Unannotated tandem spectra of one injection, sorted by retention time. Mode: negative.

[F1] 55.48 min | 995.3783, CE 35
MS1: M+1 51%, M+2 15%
948.0400   100.0
772.3865   96.1
952.5717   77.1
910.8422   68.3
832.1444   67.2
951.3375   62.5
638.4869   62.2
688.2369   60.1
790.3188   56.7
830.6752   52.1
977.4994   35.5
978.3309   31.4
546.3340   31.4
849.9521   30.4
965.0605   30.2
916.3971   25.7
827.5074   25.2
672.4746   24.9
961.7485   24.2
935.5569   17.7
432.1765   14.9
308.0490   14.4
792.3494   14.2
907.8639   14.2
547.2803   13.0
930.3992   13.0
479.9164   12.5
806.2751   12.4

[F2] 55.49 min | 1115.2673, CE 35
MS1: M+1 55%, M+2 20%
1076.4510   100.0
1071.2848   49.9
1087.8611   28.6
546.2456   28.1
547.3098   18.1
565.5210   13.2
861.0612   11.2
951.4792   9.9
1083.1912   9.2
936.4626   7.2
971.9139   6.5

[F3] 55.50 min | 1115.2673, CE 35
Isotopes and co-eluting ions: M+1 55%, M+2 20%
975.6957   100.0
1097.0985   33.0
1030.5070   25.6
680.6154   25.1
1086.4287   22.9
1054.0688   21.4
770.1257   17.4
1017.9326   15.1
1072.4219   14.5
1055.9478   13.6
551.3649   10.5
1082.9091   9.0

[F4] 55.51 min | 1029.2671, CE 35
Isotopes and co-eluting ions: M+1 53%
986.1740   100.0
981.6326   19.3
408.1439   19.2
545.3199   16.8
558.5194   15.6
821.1683   15.1
617.1219   10.9
312.3128   10.6
947.6455   9.9
790.7838   8.1
993.2642   7.7
986.8359   7.4
659.2307   5.6
1001.9680   5.6

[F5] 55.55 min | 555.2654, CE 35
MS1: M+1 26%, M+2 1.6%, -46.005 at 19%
509.2382   100.0
537.2447   21.5
538.2281   10.9
519.3410   10.2
201.1507   8.7
465.3270   8.6
341.1993   8.5
510.1639   7.5
365.3896   6.9
411.3983   6.8
361.0085   6.7
479.1689   6.0
511.4644   6.0
497.3504   5.9
521.2040   5.6
492.5344   5.0
391.1746   4.9
421.2812   3.0
393.3406   3.0
337.3002   2.7
390.2263   2.3

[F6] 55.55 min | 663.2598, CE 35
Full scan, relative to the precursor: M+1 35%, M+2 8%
539.1750   100.0
645.3685   59.5
631.2668   47.3
613.3074   46.0
603.1943   42.9
571.4053   17.2
507.2225   9.5
569.3944   5.3
570.7211   4.5
587.3879   3.1
644.2770   2.4
521.0777   2.1

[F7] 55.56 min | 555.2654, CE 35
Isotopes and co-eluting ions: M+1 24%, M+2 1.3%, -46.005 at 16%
509.0526   100.0
391.0276   44.4
493.2388   29.3
537.2527   22.5
538.3986   14.9
397.0950   14.5
511.3191   14.4
495.0803   9.5
364.9493   8.3
340.2260   7.7
523.1318   7.4
473.3873   7.2
371.2498   6.4
533.1513   6.0
310.2884   5.1
423.2366   3.7
216.8919   3.7
507.5914   3.1
456.3487   3.1
461.3786   3.1
459.0294   3.0
309.1470   2.2
510.3492   2.2
479.3880   2.0

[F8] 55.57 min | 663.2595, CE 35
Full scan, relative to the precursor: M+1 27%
539.1740   100.0
645.2337   55.8
613.3301   40.6
631.1770   40.1
603.3186   38.5
571.2297   19.4
507.3707   7.4
569.3090   7.1
602.5633   5.4
587.2972   2.8
601.4161   2.5
521.1703   2.5

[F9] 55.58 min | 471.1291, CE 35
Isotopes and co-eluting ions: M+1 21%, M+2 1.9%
307.1454   100.0
162.9872   64.5
427.2099   49.7
308.2188   20.0
428.3100   19.1
164.0706   7.8
145.0347   5.4
289.1570   2.6

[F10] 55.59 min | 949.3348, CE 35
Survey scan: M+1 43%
905.4876   100.0
904.7055   11.3

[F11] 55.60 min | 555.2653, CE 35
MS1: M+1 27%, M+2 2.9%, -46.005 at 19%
509.2277   100.0
511.4053   38.1
391.1934   36.5
523.2049   23.0
437.3054   13.9
505.4697   13.2
231.1571   11.6
537.5099   11.0
525.4854   10.5
375.1849   8.3
389.2424   7.5
526.1089   6.4
385.3176   5.6
365.3130   5.2
357.4400   5.0
417.3663   4.4
469.3029   4.1
470.8123   3.8
504.8170   3.7
321.2040   3.5
522.3038   2.9
465.2714   2.8
481.4250   2.6
478.9816   2.5
246.9606   2.2

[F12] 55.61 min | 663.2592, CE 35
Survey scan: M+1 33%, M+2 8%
539.1617   100.0
645.2845   20.0
631.2842   19.8
613.3875   19.3
603.2420   14.1
507.2634   12.0
571.3743   7.2
630.6122   2.8
569.3323   2.2

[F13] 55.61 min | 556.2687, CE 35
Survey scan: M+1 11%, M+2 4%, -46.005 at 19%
538.4474   100.0
431.9036   69.6
525.4827   55.2
512.3856   51.5
526.7523   47.9
529.1774   42.4
390.2289   39.2
510.0185   36.8
369.2762   35.7
494.0943   31.0
388.4013   30.0
524.3364   27.4
392.2875   22.7
506.2405   19.6
269.0837   18.8
441.9722   18.3
402.3055   16.2
458.3990   13.5
542.4027   9.2
520.3522   5.1

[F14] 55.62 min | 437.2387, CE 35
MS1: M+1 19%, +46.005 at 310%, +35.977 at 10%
305.1947   100.0
160.9288   13.4
233.1095   3.1
293.0678   2.1

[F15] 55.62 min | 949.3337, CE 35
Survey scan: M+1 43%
905.4211   100.0
904.6518   13.7

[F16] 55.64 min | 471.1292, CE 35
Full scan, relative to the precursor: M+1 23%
307.1358   100.0
163.0695   51.2
427.2210   51.1
145.0284   4.4

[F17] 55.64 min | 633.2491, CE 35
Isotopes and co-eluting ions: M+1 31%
589.4175   100.0
588.3871   3.2
615.4338   2.2

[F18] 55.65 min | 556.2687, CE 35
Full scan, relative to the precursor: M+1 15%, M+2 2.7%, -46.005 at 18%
510.3951   100.0
538.7047   66.2
524.3028   37.4
516.8946   30.0
506.0922   26.5
365.2422   21.5
498.4827   19.0
467.9076   18.0
374.2416   17.4
480.1259   17.4
392.3282   15.5
509.1519   15.3
412.3439   14.5
431.3822   13.9
360.9380   13.5
359.2003   11.4
426.3477   10.9
442.5330   9.9
394.3499   8.9

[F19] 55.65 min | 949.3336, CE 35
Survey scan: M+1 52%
905.5364   100.0
904.8710   19.8

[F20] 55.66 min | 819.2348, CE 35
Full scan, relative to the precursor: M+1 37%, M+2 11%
775.3021   100.0
545.2145   6.9
800.2595   4.3
563.1663   4.2
269.1109   3.6
801.2216   2.9

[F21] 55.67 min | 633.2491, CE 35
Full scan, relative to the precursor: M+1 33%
589.3848   100.0
588.6279   12.4

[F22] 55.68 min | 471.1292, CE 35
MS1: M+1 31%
307.1326   100.0
427.2765   56.2
163.0210   49.4
145.0233   5.1
453.3397   2.7
289.1946   2.6

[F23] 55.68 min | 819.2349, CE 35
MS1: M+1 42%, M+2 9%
775.2914   100.0
545.3259   5.9
800.2881   4.3
801.2690   2.5
563.3799   2.2

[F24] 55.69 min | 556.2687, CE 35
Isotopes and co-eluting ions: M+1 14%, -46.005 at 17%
510.3214   100.0
512.3358   51.6
538.4262   47.3
514.3770   29.7
437.2936   28.2
496.4549   27.1
322.1214   25.7
493.1215   17.6
348.3356   17.4
436.2196   16.4
537.2796   14.6
339.3975   14.3
472.3976   8.3
419.2762   6.5
452.1868   5.8
366.0162   4.4
506.5825   3.6

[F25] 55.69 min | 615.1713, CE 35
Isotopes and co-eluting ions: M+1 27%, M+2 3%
471.2312   100.0
469.1620   90.1
427.2671   52.8
470.2893   34.8
513.1880   28.9
472.2189   27.5
451.2202   23.1
307.1564   20.9
553.1563   15.2
425.2097   14.3
428.3024   13.8
509.3246   12.5
325.2159   8.5
571.1764   6.1
514.2145   5.8
389.2213   5.8
349.1514   5.7
554.2624   5.3
510.3515   4.6
426.3791   4.0
452.2330   3.7
308.1884   3.2
572.2548   2.9
453.1825   2.7
350.2707   2.2

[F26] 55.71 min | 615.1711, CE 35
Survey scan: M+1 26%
469.2151   100.0
471.1779   90.3
427.3029   53.6
513.2520   21.2
451.2759   21.1
307.1292   19.9
553.1586   17.2
509.2471   14.8
425.2382   8.3
325.1213   7.9
349.1968   7.8
389.2408   4.2
571.3666   4.1
367.1816   2.2

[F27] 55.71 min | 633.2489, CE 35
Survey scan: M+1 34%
589.2910   100.0

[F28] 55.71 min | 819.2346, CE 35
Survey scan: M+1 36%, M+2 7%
775.2830   100.0
545.1606   7.3
800.2650   5.2
801.3965   4.6
563.3337   3.7
269.1082   3.0

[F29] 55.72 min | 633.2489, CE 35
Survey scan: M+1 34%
590.3410   100.0
602.3898   4.7
616.2631   3.9
593.4964   2.6

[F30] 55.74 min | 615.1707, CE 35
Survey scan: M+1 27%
471.1865   100.0
469.2181   97.8
427.3036   42.7
513.1389   31.2
553.2185   18.3
509.3300   17.9
451.1871   17.1
307.1380   16.8
425.2318   14.1
325.1463   8.1
349.2213   8.0
571.0591   5.9
389.2168   5.8
453.0595   2.7

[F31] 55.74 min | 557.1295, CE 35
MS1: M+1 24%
513.2211   100.0
539.6205   11.5
471.4055   7.8
393.4603   7.3
510.4001   6.4
455.2639   5.8
349.2335   5.5
464.4034   3.4
335.1755   3.3
427.4951   3.0
297.2305   2.9
417.3162   2.7
542.4156   2.6
403.2581   2.5
536.4197   2.4
375.3264   2.1
497.4257   2.1
494.4786   2.0

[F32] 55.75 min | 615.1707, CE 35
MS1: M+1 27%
470.2374   100.0
472.1983   92.3
471.2336   47.4
428.2719   42.7
469.1854   36.6
452.1848   28.2
514.2492   24.2
473.3141   22.9
427.2087   17.4
554.1960   14.9
510.2440   13.3
426.2614   12.2
429.3824   11.6
308.1721   10.2
515.2305   9.3
451.2034   8.2
307.2181   7.9
349.2476   7.5
513.6072   6.9
453.2400   6.5
326.1813   6.3
325.0212   5.7
572.0893   5.5
350.1885   5.4
511.3845   5.2
555.3171   4.8
390.1111   4.4
573.2408   3.4

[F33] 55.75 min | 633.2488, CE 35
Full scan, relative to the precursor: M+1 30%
590.3452   100.0
589.5085   13.4

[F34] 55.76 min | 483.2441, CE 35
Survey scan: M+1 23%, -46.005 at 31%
437.3572   100.0
465.4700   2.2

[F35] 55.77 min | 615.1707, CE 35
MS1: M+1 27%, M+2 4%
469.2546   100.0
471.2247   99.9
427.3110   44.8
513.2464   28.0
451.2466   20.2
509.3242   19.2
553.2513   17.4
307.2103   15.9
425.1287   10.7
349.1819   6.4
325.0956   5.9
571.2430   4.8
389.1669   2.6
305.0522   2.5

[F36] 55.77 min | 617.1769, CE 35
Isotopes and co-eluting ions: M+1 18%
470.2331   100.0
472.2141   74.6
471.2931   46.5
428.3049   41.8
469.1802   35.6
473.2062   23.8
514.3030   23.7
554.1616   22.9
452.1849   20.6
308.2103   16.7
510.3005   16.4
427.2352   14.4
426.2085   11.3
451.2862   9.7
429.3024   9.4
307.1998   7.1
425.3463   6.6
350.1349   6.4
325.1539   6.1
326.2801   6.1
349.2170   5.7
555.1262   5.1
453.2039   4.8
572.0432   4.8
515.2109   4.3
513.1138   4.2
390.1964   4.0
556.1743   2.4

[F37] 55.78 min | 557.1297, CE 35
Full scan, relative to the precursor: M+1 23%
513.1270   100.0
349.2190   5.0
469.2281   4.3
471.1869   3.8
510.6074   2.2
539.2806   2.1

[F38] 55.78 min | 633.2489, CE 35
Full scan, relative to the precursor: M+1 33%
590.3398   100.0
616.4274   2.0

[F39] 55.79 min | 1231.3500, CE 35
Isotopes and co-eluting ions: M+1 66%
1212.2902   100.0
668.3055   83.1
1097.2760   69.9
608.5626   66.5
1025.2461   55.4
1054.7180   54.9
615.4161   39.2
453.3670   33.8
1211.5880   31.3
1129.3608   26.1
1055.6078   24.7

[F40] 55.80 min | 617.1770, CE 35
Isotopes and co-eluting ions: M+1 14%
470.2494   100.0
472.2053   98.5
471.2520   54.0
428.2398   43.6
514.1823   40.1
469.2289   36.4
554.2280   29.2
473.2097   25.6
452.1935   20.2
427.2560   20.2
426.1865   14.6
308.1249   14.3
429.3521   14.3
307.1861   14.2
510.3152   10.4
453.3738   10.0
515.1462   8.7
425.1656   8.5
451.2247   8.4
555.2234   7.7
513.0070   7.6
350.2504   7.1
511.2753   6.7
325.1488   6.7
454.1638   5.7
326.3047   4.5
309.2624   3.6
556.3453   3.4

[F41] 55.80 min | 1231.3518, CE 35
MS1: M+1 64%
1212.0630   100.0
1054.8457   93.1
1199.6006   40.1
1169.3541   32.7
1086.3228   30.9
1195.6548   30.9
1187.3738   23.9
717.1419   16.5
460.9678   9.4
1025.1882   8.9

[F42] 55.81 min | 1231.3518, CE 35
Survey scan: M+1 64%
1188.4554   100.0
638.8350   80.2
668.0074   79.9
1187.2827   60.5
1137.2336   57.5
1088.0415   47.8
1195.2904   47.1
1005.3645   42.7
1145.4391   42.0
1214.3794   37.5
923.4301   28.6
779.4523   24.6
452.2769   24.2
1022.7274   22.3
1083.8115   22.0
1181.4333   19.0
1130.1324   19.0
614.9462   17.5
1211.8293   16.1
1169.2119   11.0
475.0821   10.9
1213.6694   9.6
1070.5366   9.4
1140.3641   8.7

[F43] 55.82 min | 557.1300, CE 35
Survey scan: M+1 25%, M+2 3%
513.2000   100.0
349.2109   5.2
510.4704   4.5
471.2501   3.7
163.0792   3.2
469.1638   3.1

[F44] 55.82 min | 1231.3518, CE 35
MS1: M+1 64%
1214.1462   100.0
1215.4185   81.4
809.5245   78.7
1142.6370   58.7
495.4105   57.8
1213.1687   49.0
1130.1663   43.2
1188.6184   41.6
1141.4713   41.5
944.2700   29.4
1102.6788   26.8
614.1992   24.3
914.6826   23.6
386.4406   22.9
1147.4810   20.5
528.9215   19.5
945.1926   18.6
964.2700   17.8
745.3760   15.3
582.9944   14.9
706.2488   13.7
771.2148   13.6
354.2889   11.2
1104.8690   9.6
669.2894   8.0

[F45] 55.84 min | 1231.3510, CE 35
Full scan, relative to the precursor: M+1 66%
1211.8341   100.0
873.7849   38.4
701.2555   27.8
1087.6255   25.9
1213.7161   24.8
789.3925   11.3
695.2919   11.3
779.3761   8.2
1111.2386   7.2

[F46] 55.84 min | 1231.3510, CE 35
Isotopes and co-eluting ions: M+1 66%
1212.1531   100.0
1087.5208   60.2
1213.4790   43.9
1169.6024   32.9
1146.3911   20.3
903.3990   17.8
880.5071   16.9
703.6503   16.3
685.8608   16.0
615.1138   14.2
1109.5015   10.0
655.4130   5.2

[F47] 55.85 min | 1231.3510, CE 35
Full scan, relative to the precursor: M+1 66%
1024.4985   100.0
895.8833   70.3
1068.4183   57.9
1188.7452   56.9
763.1494   37.7
617.3666   37.4
728.7233   35.8
606.5300   33.0
1152.7655   32.2
715.6281   25.7
1113.4912   25.2
594.6382   22.9
1004.3480   21.2
513.3326   21.1
529.5333   20.4
1170.3987   17.7
1146.2791   16.7
1131.0991   15.9
1172.2841   15.9
877.5372   15.2
425.2263   14.6
640.1949   13.7
1154.7052   13.0
754.5275   13.0
615.3253   12.3
1057.1357   12.2
1212.9106   11.0
1213.9591   8.6

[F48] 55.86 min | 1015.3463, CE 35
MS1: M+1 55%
968.8838   100.0
431.1733   86.3
639.0330   63.1
493.4482   59.3
971.4528   53.3
992.7942   51.7
563.2482   49.8
419.2223   41.7
615.4952   33.9
586.9589   32.2
848.4014   30.5
939.6871   28.7
949.0591   20.5
475.3077   18.9
953.6338   9.9

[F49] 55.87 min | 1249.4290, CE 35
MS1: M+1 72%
1081.2599   100.0
1123.2269   85.1
1231.1885   67.2
1213.4847   42.6
615.3937   25.7
632.1561   25.0
436.2277   23.2
1027.5100   22.2
1205.5771   21.2
1204.4500   17.5
1217.4266   17.5
1039.8191   14.3
1089.4204   13.7
1216.5951   11.7
588.0569   9.4
972.6421   8.9
1212.7817   8.4
804.4955   6.1
800.8677   6.1
730.9753   4.8
616.5106   4.5

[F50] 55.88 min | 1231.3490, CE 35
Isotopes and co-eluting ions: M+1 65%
1212.0500   100.0
524.1882   42.2
1213.0126   38.4
801.7534   38.0
1044.1102   26.9
541.3152   25.5
1192.0032   17.6
919.8789   16.9
925.4707   15.5
390.9644   11.4
1068.0071   10.5
570.6723   9.9
835.4938   7.0

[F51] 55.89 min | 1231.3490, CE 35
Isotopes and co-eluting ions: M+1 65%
1146.8700   100.0
1085.0200   78.4
615.1450   55.3
529.4872   49.8
1171.5085   46.5
495.2537   41.9
1067.8160   41.1
639.2382   34.7
636.0765   34.5
578.4546   34.1
1196.8752   31.8
1215.3206   27.3
1130.0183   26.5
527.3604   25.5
1213.1825   23.6
616.1639   23.6
994.5466   19.7
1069.0234   17.8
945.2797   15.0
1097.3553   14.1
571.7910   13.1

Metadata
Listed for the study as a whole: Petroselinum crispum, blank sample
Mass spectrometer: LTQ-FT (Thermo Fisher Scientific)
Run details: tissue: shoot; organism: Petroselinum crispum; cultivar: Paramount
Dataset: LC-MS analysis of parsley
Accession: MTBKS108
